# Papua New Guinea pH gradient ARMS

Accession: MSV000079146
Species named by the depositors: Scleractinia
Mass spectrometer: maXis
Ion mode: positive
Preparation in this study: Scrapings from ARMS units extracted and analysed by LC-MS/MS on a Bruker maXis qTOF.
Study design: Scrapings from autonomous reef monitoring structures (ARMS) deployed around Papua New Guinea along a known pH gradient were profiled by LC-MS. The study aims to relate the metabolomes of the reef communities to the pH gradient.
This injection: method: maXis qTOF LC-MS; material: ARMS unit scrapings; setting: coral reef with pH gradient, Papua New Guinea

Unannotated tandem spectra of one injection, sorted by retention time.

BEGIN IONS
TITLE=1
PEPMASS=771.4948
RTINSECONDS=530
184.0676 4
226.9505 17
227.9467 4
282.0068 5
283.0888 6
285.1039 4
294.9355 7
362.9227 13
395.2208 18
396.2207 5
397.2368 100
398.2343 36
399.2378 10
409.8625 5
430.1981 4
430.9113 5
498.9082 4
769.2869 5
END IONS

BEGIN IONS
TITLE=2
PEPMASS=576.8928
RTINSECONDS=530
159.9665 54
226.9465 100
248.1689 48
256.1485 53
265.0800 47
308.2132 57
341.1961 82
341.2475 66
370.0669 49
373.2379 51
421.0789 62
441.1523 52
441.8925 54
464.0566 58
466.0568 52
532.3602 61
537.3633 55
542.1813 67
END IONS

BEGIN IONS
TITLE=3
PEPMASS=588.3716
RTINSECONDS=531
107.9664 16
135.1161 17
165.1631 18
190.1573 14
223.1496 15
226.9517 23
294.9388 14
305.2539 16
345.1705 15
351.1626 16
383.1596 14
385.1702 16
519.2809 14
540.8799 24
554.3723 100
554.8718 65
586.5013 18
588.3763 15
END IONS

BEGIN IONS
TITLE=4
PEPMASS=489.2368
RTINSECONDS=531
113.0202 21
142.9771 5
168.0722 9
179.1019 5
195.0993 7
209.1138 60
210.1160 9
224.1364 100
225.1390 10
227.1240 7
242.1474 10
255.0988 19
264.9806 13
288.0807 7
289.0879 7
317.0855 7
377.1045 21
378.1113 7
END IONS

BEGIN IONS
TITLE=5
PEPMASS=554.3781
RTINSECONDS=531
144.0786 6
188.9792 5
216.9180 5
219.1720 5
221.1831 4
226.9535 5
285.9242 9
288.0787 5
294.9357 4
301.2893 7
319.1329 5
336.9223 7
351.1515 9
363.1321 5
420.3445 5
489.2321 9
538.5087 4
554.3705 100
END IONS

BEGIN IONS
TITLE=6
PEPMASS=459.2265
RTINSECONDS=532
112.0123 15
113.0212 25
153.0496 7
168.0722 13
195.0990 9
202.9426 6
209.1128 100
210.1153 12
224.1360 49
225.0898 46
225.1440 8
227.1226 13
234.9682 12
242.1503 6
259.0769 8
347.0945 32
348.0947 12
349.0914 10
END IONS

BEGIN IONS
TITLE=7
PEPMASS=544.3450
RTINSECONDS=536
158.9615 10
173.1350 11
200.9509 18
320.8562 11
339.1930 14
340.1827 10
374.2678 9
419.3089 9
506.3159 10
509.7678 12
510.1790 12
510.3427 100
510.7591 10
510.8449 47
511.3404 39
511.8432 19
529.4583 11
544.3392 9
END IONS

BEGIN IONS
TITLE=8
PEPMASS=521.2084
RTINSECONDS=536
167.0769 20
209.1143 27
210.1127 18
224.1388 100
225.1284 18
254.0795 20
255.0970 18
289.0896 29
290.0888 19
321.0541 32
333.0713 17
334.0583 20
409.0761 43
488.3281 39
488.8391 46
489.3324 18
489.8380 18
521.2037 23
END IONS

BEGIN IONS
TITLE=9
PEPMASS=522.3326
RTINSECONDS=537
114.9617 9
225.1314 9
226.9523 19
256.1152 8
279.1038 8
289.0913 9
323.1884 9
404.7501 7
409.0981 11
472.0834 8
487.3130 8
487.9019 10
488.3309 100
488.8353 60
489.3388 13
489.8407 11
519.2593 8
519.4044 8
END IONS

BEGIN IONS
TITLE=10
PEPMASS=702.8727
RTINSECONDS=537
192.1387 11
200.9494 12
226.9495 100
263.1786 15
294.9403 25
307.9168 11
330.2463 11
362.9226 32
362.9517 17
363.9406 11
407.2123 13
423.2018 11
430.2195 11
431.9302 11
461.1937 13
466.3067 11
498.1318 12
701.3462 11
END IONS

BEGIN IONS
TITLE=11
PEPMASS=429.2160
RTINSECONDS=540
114.9813 3
133.1030 3
158.9617 8
204.9595 43
205.9583 3
206.9564 7
226.9475 5
258.0757 4
317.0858 100
318.0878 18
319.0802 18
320.1021 3
427.3089 5
END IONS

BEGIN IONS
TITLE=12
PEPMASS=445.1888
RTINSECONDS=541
105.0717 70
107.9595 70
117.0665 72
128.9559 57
136.0454 72
158.9939 67
159.1169 30
170.9629 100
175.0359 60
226.9474 77
239.1724 85
240.9609 87
319.2358 70
334.0507 43
369.0188 78
425.3493 45
442.2944 72
443.3310 58
END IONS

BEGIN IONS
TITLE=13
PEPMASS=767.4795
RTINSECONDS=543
119.0865 7
185.0413 8
226.9510 54
242.9209 8
245.2310 10
289.2016 10
294.9292 7
336.9193 9
362.9283 26
396.3302 8
429.2095 13
430.2178 11
430.9064 27
444.2939 8
520.3013 9
703.3961 8
745.8995 8
767.4706 100
END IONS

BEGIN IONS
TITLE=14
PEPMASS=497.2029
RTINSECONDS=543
158.9621 40
161.1470 6
193.1913 9
226.9502 42
239.0805 8
250.0825 9
317.0831 81
318.0854 10
335.1034 11
423.9147 6
429.2112 100
430.2091 17
430.4592 7
431.2059 7
432.9651 6
453.3435 8
466.3203 9
494.4919 8
END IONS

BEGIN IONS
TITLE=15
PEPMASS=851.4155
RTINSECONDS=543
189.1272 8
227.1247 6
310.9215 7
362.9178 7
379.9144 7
429.2154 25
430.2193 19
431.2151 10
443.2264 8
443.2665 20
443.3799 7
444.2223 7
445.1843 100
445.2655 7
446.1833 20
446.9029 7
447.1894 17
498.9275 7
END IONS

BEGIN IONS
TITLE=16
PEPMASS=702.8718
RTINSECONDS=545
158.9633 12
226.9518 100
227.0292 7
227.9568 8
294.0999 8
357.1996 7
362.9279 24
372.2272 7
420.3255 7
429.2146 7
498.9042 6
499.2705 10
499.9248 7
500.2923 9
547.3631 7
548.2574 7
619.4393 7
638.8725 7
END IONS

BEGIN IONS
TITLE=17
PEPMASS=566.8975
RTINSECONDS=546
107.0889 11
143.0844 14
145.1008 10
156.0917 13
157.0962 17
158.1032 14
158.9622 64
171.1174 13
175.1452 23
190.1633 10
225.1606 17
226.9502 100
239.1469 11
240.1805 13
255.1737 17
268.2216 11
274.0533 12
429.2188 14
END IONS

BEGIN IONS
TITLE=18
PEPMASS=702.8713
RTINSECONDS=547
158.9635 20
226.9489 100
227.9520 11
251.1312 11
263.1201 13
282.1239 10
294.9391 18
297.2266 11
309.1434 11
348.2837 11
358.8590 15
362.9272 25
363.2457 11
401.1740 11
429.2041 13
430.9148 19
473.2944 11
498.8940 11
END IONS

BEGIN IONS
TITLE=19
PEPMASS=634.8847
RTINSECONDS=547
139.0329 10
158.9614 8
226.1715 7
226.9500 100
226.9894 10
227.9546 8
335.1611 7
353.1588 8
356.1985 8
359.9721 8
362.9193 13
363.2530 10
429.3031 8
430.9128 8
439.2234 8
497.2787 8
497.3231 8
555.1223 8
END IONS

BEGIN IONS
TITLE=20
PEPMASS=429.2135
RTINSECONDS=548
90.9752 38
158.9629 100
179.1038 12
187.0744 13
204.9526 13
226.9494 30
227.9500 11
241.1805 16
269.1951 13
309.0457 5
309.7108 5
317.0895 10
318.0846 15
319.0868 13
341.2700 13
385.2393 8
409.3394 12
427.1247 8
END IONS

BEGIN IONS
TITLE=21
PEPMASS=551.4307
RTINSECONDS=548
107.0831 67
119.0853 87
121.1004 47
123.1138 46
133.1003 60
135.1157 100
139.1222 33
145.0995 53
157.1018 62
159.1129 83
161.1303 40
171.1151 37
173.1261 98
175.1474 40
197.1353 79
209.1295 88
223.1507 53
226.9487 32
END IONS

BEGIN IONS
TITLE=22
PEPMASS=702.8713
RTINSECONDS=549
158.9625 8
226.9485 100
227.9566 8
265.9624 11
288.9035 8
289.1234 7
294.9359 14
351.1646 7
352.9047 10
362.9246 40
420.8833 8
427.1453 8
430.9166 7
438.5095 7
488.9000 8
496.8309 9
499.2737 7
585.3217 7
END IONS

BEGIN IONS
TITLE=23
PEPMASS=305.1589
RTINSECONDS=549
91.0492 58
97.9566 91
108.0423 71
108.0754 73
109.0515 61
111.0752 58
121.0928 100
123.0696 47
198.2080 62
213.2520 59
250.2207 52
275.1478 49
278.2796 71
288.2679 56
END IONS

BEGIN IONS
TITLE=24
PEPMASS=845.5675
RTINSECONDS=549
103.0558 16
168.0842 16
226.9542 20
288.9306 20
293.2224 14
336.9232 13
417.8999 15
429.1920 14
434.1664 13
438.4899 13
479.8333 15
491.1946 14
515.9083 13
540.8940 13
776.9581 13
777.5764 100
778.5667 38
779.5637 28
END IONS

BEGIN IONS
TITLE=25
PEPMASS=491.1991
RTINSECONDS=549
113.0206 19
144.9361 11
168.0730 10
195.0972 21
209.1140 100
210.1167 15
224.1367 89
225.0900 35
225.1395 23
227.1233 11
234.9128 9
266.9380 10
289.0896 62
290.0917 21
291.0491 14
303.0490 10
379.0665 37
381.0600 9
END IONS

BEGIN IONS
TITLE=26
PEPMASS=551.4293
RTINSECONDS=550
97.0626 13
119.0816 15
121.1054 14
123.1140 13
133.0996 13
147.1215 16
159.1149 27
171.1129 23
173.1353 13
185.1243 14
209.1140 41
210.1194 14
224.1369 100
225.1393 20
225.1705 13
242.1400 13
256.1248 19
271.2010 13
END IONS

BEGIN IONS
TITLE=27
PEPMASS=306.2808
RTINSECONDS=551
94.0648 15
109.0533 13
215.1866 6
219.9923 10
276.1594 7
290.1876 7
306.2778 100
END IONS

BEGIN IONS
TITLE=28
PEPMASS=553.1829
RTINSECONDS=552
108.0901 7
113.0207 10
144.0861 6
179.1042 12
209.1142 15
210.1137 7
215.1220 6
224.1362 100
224.1831 7
225.1398 12
227.1254 6
256.1270 11
288.0785 21
350.9900 6
377.0999 7
428.2327 7
489.2328 13
490.2366 6
END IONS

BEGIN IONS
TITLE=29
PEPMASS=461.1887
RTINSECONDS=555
114.9806 10
115.0381 4
122.9213 4
225.0895 7
226.0966 4
236.9294 65
236.9666 6
237.9283 6
238.9267 7
243.1007 6
259.0789 16
281.1713 4
349.0553 100
350.0603 19
351.0547 6
352.0567 4
393.2992 5
394.3027 5
END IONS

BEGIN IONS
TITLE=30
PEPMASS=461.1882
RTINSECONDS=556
114.9811 7
116.9822 6
128.9487 6
146.9476 13
158.9559 6
225.0922 11
226.0952 11
236.9293 48
237.9409 10
238.9280 7
259.0764 22
260.0812 10
261.0677 10
290.0470 8
301.1155 7
349.0542 100
350.0590 16
351.0542 15
END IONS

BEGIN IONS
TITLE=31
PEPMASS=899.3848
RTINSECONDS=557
226.9415 6
343.2239 3
407.0821 3
420.8900 4
421.9103 6
430.9244 3
454.3448 3
461.1799 100
462.1846 29
463.1796 28
464.1843 5
488.8807 3
766.1261 4
830.6160 3
END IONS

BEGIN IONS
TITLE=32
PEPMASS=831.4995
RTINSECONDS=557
120.9917 14
226.9485 21
294.9342 15
301.2226 11
336.9252 11
341.1769 10
362.9337 11
385.1286 10
392.9796 11
393.2883 19
437.3389 10
461.1791 100
462.1830 32
463.1799 25
465.1793 10
477.1065 11
481.2408 10
488.8740 17
END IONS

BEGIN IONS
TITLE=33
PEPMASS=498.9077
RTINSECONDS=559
90.9757 14
110.9368 9
111.1130 9
154.9300 9
158.9617 100
221.1565 9
226.1029 9
226.9497 51
227.1755 13
250.8792 8
271.9319 12
293.0419 11
340.1790 14
410.4677 7
429.2086 9
455.3355 7
497.2126 6
497.3813 13
END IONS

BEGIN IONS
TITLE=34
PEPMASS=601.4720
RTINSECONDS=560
101.0636 6
104.1133 5
129.9864 6
152.0821 6
158.9606 9
226.9436 8
226.9642 6
264.1353 5
317.0781 7
328.8952 7
334.2369 6
369.2260 6
379.2902 5
463.1707 5
531.8426 6
546.3427 6
597.8936 6
601.4653 100
END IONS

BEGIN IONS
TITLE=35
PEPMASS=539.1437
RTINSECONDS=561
132.9852 14
141.0635 17
158.9646 19
197.9704 17
200.9507 100
201.1614 18
210.1109 15
226.9502 19
240.1103 14
242.1123 17
265.9664 16
275.2277 19
320.8568 16
337.0485 14
478.5493 16
479.3463 17
536.5880 25
537.5936 30
END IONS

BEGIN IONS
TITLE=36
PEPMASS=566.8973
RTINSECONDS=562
119.0890 17
122.1092 10
133.1016 14
145.1019 17
147.1153 9
157.0979 12
158.9617 42
159.1174 10
175.1469 17
192.1529 9
197.1324 14
213.1622 9
226.9504 100
236.1572 9
237.1640 9
281.1829 14
294.9347 14
350.2523 10
END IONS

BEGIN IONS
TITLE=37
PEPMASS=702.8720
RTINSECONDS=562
158.9604 23
216.9273 5
226.9496 100
294.9367 10
305.1437 6
311.0649 6
339.2700 6
342.2163 7
362.9269 22
373.3220 5
430.9164 7
431.1248 5
431.1826 5
443.9129 6
444.8568 5
467.2191 5
502.9192 7
569.4384 5
END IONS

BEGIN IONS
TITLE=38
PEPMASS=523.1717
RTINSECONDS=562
113.0201 13
168.0703 5
179.1036 5
195.0982 5
209.1125 42
210.1184 4
224.1370 100
225.1390 11
242.1492 13
256.1245 3
288.0830 9
523.1700 5
END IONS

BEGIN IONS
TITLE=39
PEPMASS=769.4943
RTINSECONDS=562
161.1321 6
226.9503 68
227.9524 6
235.0879 6
294.9356 10
362.8717 6
362.9294 28
363.9299 10
364.9215 6
413.3000 6
430.9196 28
470.2871 10
491.2671 16
566.8965 7
765.5815 7
765.6459 6
766.5438 8
769.4924 100
END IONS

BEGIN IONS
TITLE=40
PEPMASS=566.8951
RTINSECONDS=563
111.0293 8
119.0910 8
120.0915 8
125.0917 8
135.1189 8
145.0992 16
158.9639 24
171.1124 13
209.1340 12
218.1661 8
223.1411 8
226.9492 100
231.1801 8
249.1709 8
251.1225 8
255.2170 8
476.3586 10
531.8472 12
END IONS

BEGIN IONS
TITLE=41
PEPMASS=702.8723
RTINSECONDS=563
158.9620 17
226.9501 100
227.8905 10
231.0560 10
294.9386 36
362.9290 29
363.9198 8
394.2928 9
430.9150 11
437.8555 9
481.2306 13
532.3438 10
563.5587 10
567.4252 9
569.4482 8
571.9094 10
659.2542 10
700.5202 8
END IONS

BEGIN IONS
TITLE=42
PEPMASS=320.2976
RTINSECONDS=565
108.0475 53
109.0503 37
110.0550 33
111.1173 42
122.0569 32
131.0870 31
134.0959 42
156.9008 38
184.8844 35
236.1905 35
278.2601 45
289.1746 31
290.2722 34
292.3050 100
293.3080 40
303.1754 37
303.2793 36
318.2812 32
END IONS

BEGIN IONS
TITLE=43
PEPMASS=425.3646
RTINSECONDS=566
179.0052 14
226.9504 9
231.0887 20
248.0468 14
249.1011 17
315.8809 6
350.2736 10
391.3176 11
425.3586 100
END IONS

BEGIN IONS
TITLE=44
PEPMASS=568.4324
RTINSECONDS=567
109.0989 10
119.0848 15
120.0918 17
135.1146 12
145.0989 27
148.1229 12
149.0960 11
157.1065 12
158.9635 26
159.1106 11
175.1450 11
197.1293 12
217.1622 10
226.9490 100
249.1555 11
259.2060 18
265.1888 10
476.3585 12
END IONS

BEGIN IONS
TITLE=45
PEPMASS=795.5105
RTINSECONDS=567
117.0601 9
158.9614 10
184.0788 14
185.0735 11
200.9506 12
204.0418 8
226.9504 7
270.9743 7
309.2485 8
333.1166 7
404.9179 8
407.3169 7
428.3429 7
434.3280 7
472.9048 9
519.3078 7
602.3488 7
795.5022 100
END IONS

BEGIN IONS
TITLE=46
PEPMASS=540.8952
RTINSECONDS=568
129.9862 11
141.0110 10
158.9638 16
180.1065 13
200.9507 100
201.9519 15
226.9505 33
239.9671 12
242.9111 11
243.1034 12
250.2016 13
285.3017 13
320.8914 10
341.1594 10
397.8325 12
429.0308 12
485.3504 12
539.3861 11
END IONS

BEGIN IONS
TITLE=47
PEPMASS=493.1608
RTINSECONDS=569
111.0415 7
124.8887 6
145.9069 5
145.9454 8
152.8829 5
165.0915 5
198.7826 5
200.9463 6
258.0712 100
259.0718 18
259.1078 7
259.2667 5
260.0717 8
265.8712 6
276.0865 10
325.1694 7
357.1379 8
491.3297 10
END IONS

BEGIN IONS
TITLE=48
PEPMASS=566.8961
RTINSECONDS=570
119.0854 13
145.1019 20
158.9630 30
163.1538 10
169.0987 15
173.1300 9
187.1531 12
191.1422 10
201.1625 10
210.1389 9
226.9490 100
227.9513 9
239.2123 9
294.9341 12
298.2429 9
311.2709 10
338.2614 14
476.3542 9
END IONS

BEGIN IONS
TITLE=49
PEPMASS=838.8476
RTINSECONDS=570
158.9617 17
226.9483 31
258.0663 19
294.9372 33
305.2643 14
347.2628 15
362.9232 55
430.9121 100
431.9127 43
432.9061 14
494.1589 17
497.1586 15
498.9012 42
566.8912 24
632.3869 15
769.4857 43
770.4935 38
835.6313 15
END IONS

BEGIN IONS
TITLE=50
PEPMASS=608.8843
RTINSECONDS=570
200.9489 100
201.1635 15
216.9294 15
226.9466 36
229.1472 15
265.9556 14
268.9238 14
275.1672 14
294.9319 13
310.9339 13
336.9266 33
339.1424 16
343.1877 13
363.3024 14
373.1322 13
378.9174 13
404.9336 17
607.2770 12
END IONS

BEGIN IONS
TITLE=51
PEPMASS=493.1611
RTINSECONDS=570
169.1202 6
225.0856 6
242.9419 7
252.8654 7
258.0694 100
258.1270 7
258.7805 6
259.0702 25
260.0599 6
276.0796 11
277.0835 6
299.0819 7
316.8044 7
429.2160 7
439.2813 6
445.2917 6
491.2980 10
491.3625 7
END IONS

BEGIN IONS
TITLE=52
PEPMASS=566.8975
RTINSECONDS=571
119.0852 8
135.1183 13
142.9422 8
158.9640 51
171.1199 8
175.1122 7
175.1424 12
182.1124 7
226.9486 100
227.1031 7
227.9494 13
237.1596 12
249.1730 7
252.1886 9
285.2376 8
387.2686 7
476.3772 9
565.1611 10
END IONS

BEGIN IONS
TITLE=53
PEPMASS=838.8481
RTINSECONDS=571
119.0927 20
158.9589 26
226.9507 62
294.9418 35
297.8613 24
362.9212 100
363.9284 17
365.1310 17
430.9129 75
493.1602 18
494.1587 19
495.1473 19
498.8987 41
554.8872 17
566.8890 39
650.8419 17
769.4567 19
770.8777 17
END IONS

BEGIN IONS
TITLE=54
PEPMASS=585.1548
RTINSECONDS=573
158.9694 10
200.9578 5
209.1125 23
211.7557 6
221.1542 6
224.1366 100
225.1397 17
226.9503 17
242.1444 8
242.9358 8
255.1001 7
256.1257 11
283.2158 6
288.0826 16
489.2310 6
521.2043 13
522.1988 9
583.3792 7
END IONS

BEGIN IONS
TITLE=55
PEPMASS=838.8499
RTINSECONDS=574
185.1367 12
226.9519 64
228.9588 12
292.9771 11
294.9356 16
313.1295 12
353.1082 12
362.9273 47
379.9274 15
401.2079 12
420.7995 12
430.9166 100
431.9171 11
441.3094 15
498.8976 27
566.8806 20
772.4802 11
836.6236 12
END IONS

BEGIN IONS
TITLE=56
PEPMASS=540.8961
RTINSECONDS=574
158.9730 13
174.9526 10
200.9509 100
202.9583 11
207.1017 10
215.1755 11
226.9490 14
226.9905 9
255.1762 11
267.0618 8
270.9920 10
276.2693 12
314.3033 9
336.9725 7
404.9239 8
506.3091 9
538.3911 8
538.5898 7
END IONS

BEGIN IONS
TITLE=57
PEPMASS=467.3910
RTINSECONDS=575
129.9880 100
130.9870 42
140.1481 43
158.9672 50
197.9706 26
215.1607 46
226.9543 42
228.1131 39
237.9254 21
242.2828 40
301.2109 39
334.2814 35
370.7275 34
421.2156 34
427.3442 28
465.2815 35
465.3760 39
467.3840 96
END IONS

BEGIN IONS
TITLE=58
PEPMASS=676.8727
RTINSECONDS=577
136.1111 14
158.9610 32
200.9507 77
201.9539 14
216.9189 14
226.9510 20
243.9339 16
282.8645 14
317.1712 16
336.9251 100
337.9337 22
339.2192 16
399.3364 23
404.9193 24
439.3047 18
441.3051 16
446.9016 15
554.3889 17
END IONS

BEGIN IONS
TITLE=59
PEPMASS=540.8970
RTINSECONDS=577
90.9774 9
129.9846 10
158.9613 17
167.0698 10
200.9533 100
226.9627 10
247.0834 13
282.3091 9
327.0868 10
336.9275 14
348.2518 11
357.2677 10
427.0236 9
446.9042 8
511.3008 13
538.4694 13
539.2501 9
539.3456 13
END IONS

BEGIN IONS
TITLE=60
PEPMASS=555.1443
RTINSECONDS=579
113.0192 7
151.1081 5
195.0961 5
200.9534 5
209.1132 29
210.1122 7
216.9218 6
224.1364 100
225.0882 9
225.1390 10
226.9460 6
227.1189 7
242.1471 4
255.1010 4
256.1253 5
288.0809 7
320.0623 5
491.1963 6
END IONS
